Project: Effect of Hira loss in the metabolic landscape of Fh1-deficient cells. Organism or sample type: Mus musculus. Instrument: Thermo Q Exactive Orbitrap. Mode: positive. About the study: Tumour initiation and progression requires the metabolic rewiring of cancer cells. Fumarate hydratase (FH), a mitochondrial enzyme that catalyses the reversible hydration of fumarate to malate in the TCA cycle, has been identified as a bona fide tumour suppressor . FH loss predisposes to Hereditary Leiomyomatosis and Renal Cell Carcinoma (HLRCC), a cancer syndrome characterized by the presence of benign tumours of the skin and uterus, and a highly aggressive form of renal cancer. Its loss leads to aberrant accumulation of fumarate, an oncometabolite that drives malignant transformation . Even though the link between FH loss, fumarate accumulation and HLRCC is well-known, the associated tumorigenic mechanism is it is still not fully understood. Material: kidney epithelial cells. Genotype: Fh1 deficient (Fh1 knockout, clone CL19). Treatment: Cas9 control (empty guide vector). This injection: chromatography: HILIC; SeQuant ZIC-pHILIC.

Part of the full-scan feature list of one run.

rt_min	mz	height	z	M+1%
3.45	212.109	7.9e5	-	-
3.45	237.086	6.2e5	-	-
3.45	492.087	5.9e5	-	-
3.45	280.121	4.7e5	-	-
3.45	193.095	4.5e5	-	-
3.45	339.620	3.9e5	-	-
3.45	496.080	2.4e5	-	-
3.47	144.081	2.3e6	1	16
3.47	131.049	2.0e6	-	-
3.47	212.084	1.9e6	-	-
3.47	404.217	8.9e5	-	-
3.47	788.614	8.5e5	-	-
3.47	494.083	7.7e5	-	-
3.47	77.038	6.5e5	-	-
3.47	506.205	6.2e5	-	-
3.47	438.178	6.0e5	-	-
3.47	91.054	5.5e5	-	-
3.47	212.078	4.4e5	-	-
3.47	331.165	3.8e5	-	-
3.47	421.199	3.5e5	-	-
3.47	478.254	3.3e5	-	-
3.47	119.068	3.1e5	-	-
3.47	410.183	3.1e5	-	-
3.47	718.572	3.1e5	-	-
3.47	393.201	2.8e5	-	-
3.47	556.362	2.7e5	-	-
3.47	406.189	2.2e5	-	-
3.49	107.049	1.1e6	-	-
3.49	422.184	7.2e5	-	-
3.49	505.221	6.2e5	1	36
3.49	203.103	5.5e5	-	-
3.49	148.075	4.6e5	-	-
3.49	759.571	4.6e5	-	-
3.49	252.125	3.3e5	-	-
3.49	299.160	3.2e5	-	-
3.49	126.091	2.9e5	-	-
3.49	104.061	2.8e5	-	-
3.49	79.054	2.2e5	-	-
3.51	167.083	1.6e6	-	-
3.51	336.147	4.9e5	-	-
3.51	270.148	4.4e5	-	-
3.51	226.082	3.1e5	-	-
3.51	784.582	2.2e5	-	-
3.53	250.051	1.2e6	-	-
3.53	212.081	7.0e5	-	-
3.53	417.208	3.1e5	-	-
3.53	202.107	2.4e5	-	-
3.53	381.176	2.2e5	-	-
3.53	383.204	2.1e5	-	-
3.53	808.582	2.0e5	-	-
3.55	356.154	6.9e5	-	-
3.55	446.218	6.2e5	-	-
3.55	254.140	2.7e5	-	-
3.55	436.198	2.6e5	-	-
3.55	240.142	2.2e5	-	-
3.55	447.160	2.2e5	-	-
3.55	228.268	2.1e5	-	-
3.56	281.140	1.0e6	1	11
3.56	656.251	5.1e5	-	-
3.56	253.263	4.5e5	-	-
3.56	298.166	4.3e5	-	-
3.56	227.139	3.8e5	-	-
3.56	326.197	2.6e5	-	-
3.56	237.114	2.4e5	-	-
3.56	137.081	2.4e5	-	-
3.56	402.140	2.1e5	-	-
3.58	253.129	3.4e5	-	-
3.60	424.186	7.3e5	-	-
3.60	195.123	4.6e5	-	-
3.60	429.278	3.0e5	-	-
3.60	461.138	2.6e5	-	-
3.60	243.149	2.5e5	-	-
3.60	139.098	2.1e5	-	-
3.62	79.021	2.4e6	-	-
3.62	158.081	5.2e5	-	-
3.62	372.065	4.6e5	-	-
3.62	200.173	2.2e5	-	-
3.62	242.158	2.2e5	-	-
3.62	298.114	2.0e5	-	-
3.64	236.073	3.0e5	-	-
3.64	271.165	2.2e5	-	-
3.66	315.158	1.5e6	1	15
3.66	190.957	6.7e5	-	-
3.66	374.062	4.1e5	-	-
3.66	332.005	3.7e5	-	-
3.66	188.092	2.0e5	-	-
3.66	363.191	2.0e5	-	-
3.66	203.220	2.0e5	-	-
3.68	262.165	8.4e5	-	-
3.68	285.180	3.7e5	-	-
3.68	486.280	3.3e5	-	-
3.68	140.011	3.1e5	-	-
3.68	425.178	3.0e5	-	-
3.70	174.992	2.1e5	-	-
3.70	212.117	2.1e5	-	-
3.70	176.092	2.0e5	-	-
3.72	202.217	1.2e6	-	-
3.74	228.098	1.6e6	1	10
3.76	268.140	2.0e5	-	-
3.78	144.102	1.2e6	-	-
3.80	148.097	1.4e6	-	-
3.80	139.050	4.2e5	-	-
3.80	245.149	2.5e5	-	-
3.80	165.102	2.4e5	-	-
3.80	228.195	2.2e5	-	-
3.82	88.076	1.9e6	-	-
3.82	212.103	1.5e6	-	-
3.82	161.092	7.7e5	-	-
3.82	98.984	4.4e5	-	-
3.82	323.174	3.6e5	-	-
3.82	146.081	2.9e5	-	-
3.82	190.050	2.1e5	-	-
3.84	132.095	1.1e6	-	-
3.84	112.050	1.0e6	-	-
3.84	76.076	9.4e5	-	-
3.84	414.259	4.1e5	-	-
3.84	200.237	2.7e5	-	-
3.84	239.106	2.5e5	-	-
3.84	730.536	2.4e5	-	-
3.84	250.988	2.2e5	-	-
3.84	366.210	2.2e5	-	-
3.84	210.079	2.0e5	-	-
3.86	439.185	3.3e5	-	-
3.86	789.617	2.8e5	-	-
3.86	308.196	2.0e5	-	-
3.88	132.095	1.6e6	-	-
3.88	519.291	2.2e5	-	-
3.89	129.102	1.6e6	-	-
3.89	144.085	3.8e5	-	-
3.89	535.301	2.3e5	-	-
3.89	759.570	2.2e5	-	-
3.91	132.108	1.1e6	-	-
3.91	339.620	3.2e5	-	-
3.91	261.144	3.1e5	-	-
3.91	135.101	2.9e5	-	-
3.91	506.224	2.6e5	-	-
3.93	461.138	2.1e5	-	-
3.95	193.095	3.2e5	-	-
3.95	172.110	2.6e5	-	-
3.95	443.238	2.2e5	-	-
3.97	452.167	6.1e5	-	-
3.97	444.270	5.3e5	-	-
3.97	421.200	3.3e5	-	-
3.97	147.076	2.5e5	-	-
3.97	407.205	2.5e5	-	-
3.97	385.101	2.5e5	-	-
3.97	475.243	2.3e5	-	-
3.97	459.105	2.3e5	-	-
3.99	133.099	1.5e6	-	-
3.99	389.202	2.5e5	-	-
3.99	242.158	2.3e5	-	-
4.01	350.192	1.1e6	-	-
4.01	134.109	8.3e5	-	-
4.01	132.110	6.3e5	-	-
4.01	202.071	4.8e5	-	-
4.01	204.115	3.7e5	-	-
4.01	201.087	3.6e5	-	-
4.01	257.053	2.8e5	-	-
4.01	210.170	2.7e5	-	-
4.03	184.060	5.2e5	-	-
4.03	158.117	3.7e5	-	-
4.03	198.112	3.1e5	-	-
4.03	205.120	2.6e5	-	-
4.03	371.237	2.6e5	-	-
4.03	522.378	2.1e5	-	-
4.05	171.076	1.6e6	1	7
4.05	319.140	4.3e5	-	-
4.05	154.086	3.2e5	-	-
4.05	185.128	2.9e5	-	-
4.05	259.092	2.6e5	-	-
4.05	180.087	2.3e5	-	-
4.05	101.060	2.2e5	-	-
4.07	84.044	5.9e5	-	-
4.07	74.060	4.7e5	-	-
4.07	212.112	3.6e5	-	-
4.07	191.103	3.3e5	-	-
4.07	106.086	2.8e5	-	-
4.07	220.182	2.5e5	-	-
4.07	168.113	2.4e5	-	-
4.07	578.273	2.3e5	-	-
4.07	251.175	2.0e5	-	-
4.09	102.091	3.5e5	-	-
4.09	210.112	2.6e5	-	-
4.11	209.092	7.4e5	-	-
4.11	127.086	3.0e5	-	-
4.11	188.111	2.7e5	-	-
4.13	88.076	2.3e6	-	-
4.13	102.128	1.1e6	-	-
4.13	81.045	1.1e6	-	-
4.13	217.118	1.0e6	-	-
4.13	82.053	9.5e5	-	-
4.13	97.040	5.3e5	-	-
4.13	111.055	5.1e5	-	-
4.13	405.199	4.8e5	-	-
4.13	116.071	4.5e5	-	-
4.13	100.112	4.3e5	-	-
4.13	89.071	4.1e5	-	-
4.13	99.055	4.0e5	-	-
4.13	120.102	2.8e5	-	-
4.13	151.087	2.1e5	-	-
4.13	302.160	2.1e5	-	-
4.14	428.275	8.1e5	-	-
4.14	285.180	2.8e5	-	-
4.14	374.062	2.6e5	-	-
4.14	244.133	2.2e5	-	-
4.16	414.259	5.0e5	-	-
4.16	686.200	3.0e5	-	-
4.18	216.098	1.0e6	-	-
4.18	171.116	2.8e5	-	-
4.18	338.160	2.7e5	-	-
4.18	126.103	2.7e5	-	-
4.18	372.066	2.6e5	-	-
4.18	486.280	2.3e5	-	-
4.20	188.958	4.8e5	-	-
4.20	212.117	2.5e5	-	-
4.20	429.278	2.5e5	-	-
4.20	156.077	2.2e5	-	-
4.22	127.073	2.3e6	-	-
4.22	130.086	1.2e6	-	-
4.22	141.066	8.7e5	-	-
4.24	458.102	1.1e6	-	-
4.24	371.217	7.0e5	-	-
4.24	212.081	6.2e5	-	-
4.24	280.121	5.1e5	-	-
4.24	195.122	4.4e5	-	-
4.24	535.301	3.4e5	-	-
4.26	460.099	1.0e6	-	-
4.26	505.221	6.8e5	-	-
4.26	320.181	6.4e5	-	-
4.26	519.290	4.1e5	-	-
4.26	462.096	3.5e5	-	-
4.26	280.139	3.1e5	-	-
4.26	212.074	2.4e5	-	-
4.28	370.233	1.5e6	-	-
4.28	396.168	6.9e5	-	-
4.28	172.060	5.2e5	-	-
4.28	136.022	5.1e5	-	-
4.28	224.185	3.0e5	-	-
4.28	284.197	2.5e5	-	-
4.30	235.165	1.9e6	-	-
4.30	118.092	1.3e6	-	-
4.30	506.205	6.6e5	-	-
4.30	402.211	3.8e5	-	-
4.30	115.075	3.1e5	-	-
4.32	193.095	3.5e5	-	-
4.32	612.181	3.1e5	-	-
4.32	87.093	2.5e5	-	-
4.34	515.315	1.1e6	1	38
4.34	211.069	5.0e5	-	-
4.36	132.097	2.1e6	-	-
4.36	176.139	6.3e5	-	-
4.36	288.191	4.5e5	-	-
4.36	212.076	3.2e5	-	-
4.36	436.199	2.4e5	-	-
4.38	422.184	9.3e5	-	-
4.38	446.167	5.2e5	-	-
4.38	80.049	4.1e5	-	-
4.38	484.301	2.2e5	-	-
4.40	438.178	5.0e5	-	-
4.40	98.984	4.1e5	-	-
4.40	462.096	3.9e5	-	-
4.40	212.117	3.2e5	-	-
4.40	148.060	2.3e5	-	-
4.40	372.249	2.3e5	-	-
4.40	264.159	2.2e5	-	-
4.40	352.142	2.0e5	-	-
4.42	164.092	5.6e5	-	-
4.42	371.236	2.7e5	-	-
4.42	359.217	2.2e5	-	-
4.45	137.046	4.1e5	-	-
4.45	166.107	3.4e5	-	-
4.45	385.196	2.1e5	-	-
4.47	79.021	2.1e6	-	-
4.47	134.035	1.4e6	-	-
4.47	174.185	3.7e5	-	-
4.47	269.088	2.7e5	-	-
4.47	394.352	2.0e5	-	-
4.49	88.076	1.6e6	-	-
4.49	248.149	9.7e5	-	-
4.49	116.071	2.4e5	-	-
4.49	424.363	2.2e5	-	-
4.51	331.201	3.1e5	-	-
4.51	212.065	2.2e5	-	-
4.53	79.021	2.3e6	-	-
4.53	150.051	1.6e6	-	-
4.53	194.048	7.1e5	-	-
4.53	144.085	4.8e5	-	-
4.53	227.114	3.5e5	-	-
4.53	176.037	3.0e5	-	-
4.53	410.183	3.0e5	-	-
4.53	135.035	2.1e5	-	-
4.55	394.189	5.4e5	-	-
4.55	420.168	2.6e5	-	-
4.57	388.189	4.9e5	-	-
4.57	134.031	4.2e5	-	-
4.57	188.175	2.6e5	-	-
4.57	105.037	2.0e5	-	-
4.59	151.058	2.0e6	-	-
4.59	212.084	1.9e6	-	-
4.59	88.076	1.6e6	-	-
4.59	213.094	1.5e6	-	-
4.59	191.085	9.2e5	-	-
4.59	148.043	3.4e5	-	-
4.59	389.173	3.2e5	-	-
4.59	205.082	3.1e5	-	-
4.59	538.163	2.9e5	-	-
4.59	462.226	2.3e5	-	-
4.59	383.204	2.0e5	-	-
4.61	79.021	2.2e6	-	-
4.61	532.268	1.8e6	1	28
4.61	102.055	1.6e6	-	-
4.61	87.026	5.8e5	-	-
4.61	478.055	5.7e5	-	-
4.61	332.005	4.9e5	-	-
4.61	212.111	4.6e5	-	-
4.61	112.076	3.1e5	-	-
4.61	166.053	3.1e5	-	-
4.61	419.183	2.5e5	-	-
4.61	126.091	2.4e5	-	-
4.61	246.108	2.2e5	-	-
4.61	480.053	2.1e5	-	-
4.61	210.112	2.0e5	-	-
4.61	392.173	2.0e5	-	-
4.61	180.159	2.0e5	-	-
4.63	212.081	7.3e5	-	-
4.63	476.058	6.3e5	-	-
4.63	270.148	4.4e5	-	-
4.63	133.037	3.4e5	-	-
4.65	382.200	1.3e6	-	-
4.67	224.185	2.8e5	-	-
4.67	152.065	2.7e5	-	-
4.69	98.984	4.3e5	-	-
4.69	429.278	2.2e5	-	-
4.69	184.073	2.2e5	-	-
4.69	461.138	2.1e5	-	-
4.69	237.169	2.0e5	-	-
4.71	139.050	1.0e6	-	-
4.71	119.016	4.4e5	-	-
4.73	213.123	9.4e5	1	16
4.73	171.149	5.9e5	-	-
4.73	142.097	2.2e5	-	-
4.75	138.055	8.0e5	-	-
4.75	144.065	2.3e5	-	-
4.75	94.065	2.1e5	-	-
4.75	284.196	2.1e5	-	-
4.77	186.112	2.5e5	-	-
4.78	183.078	3.0e5	-	-
4.78	249.185	2.5e5	-	-
4.80	428.275	6.6e5	-	-
4.80	405.199	4.7e5	-	-
4.80	98.983	4.5e5	-	-
4.80	118.065	4.2e5	-	-
4.80	124.059	3.6e5	-	-
4.80	285.180	3.3e5	-	-
4.80	156.077	2.0e5	-	-
4.82	74.097	1.4e6	-	-
4.82	102.074	6.4e5	-	-
4.82	190.957	4.8e5	-	-
4.82	258.153	2.7e5	-	-
4.82	151.087	2.2e5	-	-
4.84	139.050	2.2e6	-	-
4.84	207.103	2.3e5	-	-
4.86	146.060	7.4e5	-	-
4.86	132.081	4.6e5	-	-
4.86	205.087	3.9e5	-	-
4.86	246.123	3.1e5	-	-
4.88	130.065	2.6e5	-	-
4.88	206.095	2.5e5	-	-
4.90	159.092	6.8e5	-	-
4.90	587.307	3.8e5	-	-
4.90	409.186	3.8e5	-	-
4.92	144.081	4.2e5	-	-
4.92	224.112	2.0e5	-	-
4.94	372.065	3.6e5	-	-
4.96	228.097	6.5e5	-	-
4.96	199.105	5.3e5	-	-
4.96	170.117	4.6e5	-	-
4.96	374.062	3.8e5	-	-
4.98	315.158	2.0e6	1	17
4.98	79.021	2.0e6	-	-
4.98	191.128	2.0e5	-	-
4.98	447.160	2.0e5	-	-
5.00	257.124	4.5e5	-	-
5.00	157.061	4.2e5	-	-
5.00	258.108	3.1e5	-	-
5.00	405.172	2.5e5	-	-
5.00	360.047	2.1e5	-	-
5.02	358.050	2.3e5	-	-
5.04	138.066	4.3e5	-	-
5.04	136.062	2.7e5	-	-
5.06	156.138	3.7e5	-	-
5.06	190.097	3.7e5	-	-
5.06	230.140	3.6e5	-	-
5.06	177.054	3.6e5	-	-
5.06	218.102	2.7e5	-	-
5.06	174.992	2.7e5	-	-
5.06	126.066	2.2e5	-	-
5.06	183.101	2.1e5	-	-
5.06	240.142	2.1e5	-	-
5.06	202.108	2.0e5	-	-
